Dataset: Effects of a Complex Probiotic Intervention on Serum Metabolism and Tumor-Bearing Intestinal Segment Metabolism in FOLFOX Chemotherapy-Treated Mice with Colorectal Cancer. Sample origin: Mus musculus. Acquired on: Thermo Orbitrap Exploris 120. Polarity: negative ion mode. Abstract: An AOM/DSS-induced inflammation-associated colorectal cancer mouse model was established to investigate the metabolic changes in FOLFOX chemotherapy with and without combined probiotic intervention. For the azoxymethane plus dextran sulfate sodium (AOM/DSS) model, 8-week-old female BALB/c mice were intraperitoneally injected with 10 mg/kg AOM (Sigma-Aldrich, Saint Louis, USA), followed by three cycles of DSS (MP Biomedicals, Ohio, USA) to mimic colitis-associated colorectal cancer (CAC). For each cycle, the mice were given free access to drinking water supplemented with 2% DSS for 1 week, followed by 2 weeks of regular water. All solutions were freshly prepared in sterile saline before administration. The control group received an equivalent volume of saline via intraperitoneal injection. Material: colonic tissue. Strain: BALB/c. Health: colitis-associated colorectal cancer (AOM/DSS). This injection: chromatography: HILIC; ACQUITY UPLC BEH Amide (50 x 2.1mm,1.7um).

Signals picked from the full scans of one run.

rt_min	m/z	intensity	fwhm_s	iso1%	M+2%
0.98	236.022	2.5e5	9	-	-
0.98	117.928	2.3e5	23	-	-
0.98	215.049	2.1e5	9	-	-
0.98	514.322	1.7e5	3	-	-
0.98	270.985	1.6e5	13	-	-
0.98	159.965	1.5e5	11	-	-
0.98	207.952	1.5e5	9	-	-
0.98	199.959	1.5e5	9	-	-
0.99	156.990	1.5e6	16	-	-
0.99	155.001	1.2e6	23	-	-
0.99	143.991	3.9e5	13	-	-
0.99	212.040	2.0e5	9	-	-
0.99	197.012	1.7e5	15	-	-
1.00	146.965	1.3e6	11	-	-
1.00	413.055	3.7e5	12	-	-
1.00	165.022	2.6e5	7	-	-
1.00	312.225	2.0e5	7	-	-
1.00	407.075	1.5e5	9	-	-
1.02	162.939	4.9e5	9	-	-
1.02	114.019	3.5e5	27	-	-
1.03	149.045	1.9e6	6	-	-
1.03	283.154	2.1e5	5	-	-
1.04	209.066	8.8e5	4	-	-
1.04	116.972	5.0e5	4	-	-
1.04	118.969	1.8e5	3	-	-
1.04	132.946	1.6e5	4	-	-
1.05	119.946	1.4e6	5	-	-
1.05	311.221	9.8e5	7	-	-
1.05	238.048	8.4e5	5	-	-
1.05	135.920	5.7e5	5	-	-
1.05	303.137	5.7e5	6	-	-
1.05	121.943	5.6e5	4	-	-
1.05	236.092	4.9e5	5	-	-
1.05	209.948	4.7e5	5	-	-
1.05	240.045	2.6e5	5	-	-
1.05	137.917	2.6e5	3	-	-
1.05	168.033	1.9e5	4	-	-
1.05	176.035	1.9e5	21	-	-
1.05	339.113	1.8e5	5	-	-
1.05	137.891	1.7e5	6	-	-
1.05	869.562	1.5e5	3	-	-
1.05	487.304	1.5e5	3	-	-
1.06	340.079	1.0e6	5	16	37
1.06	134.047	9.6e5	4	-	-
1.06	369.227	7.3e5	23	23	-
1.06	820.559	7.2e5	8	-	-
1.06	409.090	6.3e5	3	-	-
1.06	321.094	5.5e5	5	-	-
1.06	822.562	3.9e5	6	33	-
1.06	170.023	3.2e5	5	-	-
1.06	182.929	2.8e5	5	-	-
1.06	241.070	2.6e5	3	-	-
1.06	138.970	2.4e5	33	-	-
1.06	310.057	2.4e5	5	-	-
1.06	229.008	2.3e5	3	-	-
1.06	96.969	2.3e5	5	-	-
1.06	244.022	2.1e5	5	-	-
1.06	454.279	2.1e5	4	-	-
1.06	293.053	1.8e5	4	-	-
1.06	407.200	1.7e5	4	-	-
1.06	171.888	1.6e5	3	-	-
1.06	150.886	1.6e5	3	-	-
1.06	874.488	1.5e5	3	-	-
1.06	850.485	1.5e5	3	-	-
1.06	387.192	1.5e5	4	-	-
1.07	816.528	1.9e6	11	47	48
1.07	419.219	1.6e6	13	22	37
1.07	794.542	1.2e6	8	51	41
1.07	844.559	8.7e5	12	63	40
1.07	329.189	7.6e5	5	-	-
1.07	737.534	4.7e5	4	34	-
1.07	112.896	3.3e5	6	-	-
1.07	768.529	3.2e5	5	39	47
1.07	842.544	3.1e5	11	-	-
1.07	766.512	3.0e5	9	-	-
1.07	296.101	2.8e5	3	-	-
1.07	840.530	2.3e5	7	74	-
1.07	155.910	1.9e5	8	-	-
1.07	166.860	1.9e5	3	-	-
1.07	724.522	1.5e5	5	-	-
1.08	367.044	1.0e6	5	-	-
1.08	465.098	1.5e5	8	-	-
1.09	328.077	3.2e5	6	-	-
1.09	144.869	2.2e5	7	-	-
1.09	146.866	2.2e5	5	-	-
1.09	303.082	1.7e5	5	-	-
1.09	225.064	1.6e5	9	-	-
1.10	1054.010	5.1e5	7	46	39
1.10	281.014	4.7e5	9	-	-
1.10	999.011	2.2e5	5	-	-
1.10	640.996	1.9e5	4	-	-
1.10	301.981	1.8e5	6	-	-
1.10	523.107	1.7e5	5	-	-
1.10	621.998	1.7e5	5	-	-
1.12	1050.014	7.4e5	5	65	100
1.12	140.975	7.3e5	7	-	-
1.12	70.946	6.6e5	16	-	-
1.12	944.009	6.0e5	6	-	-
1.12	193.978	5.2e5	6	-	-
1.12	695.330	5.1e5	6	-	-
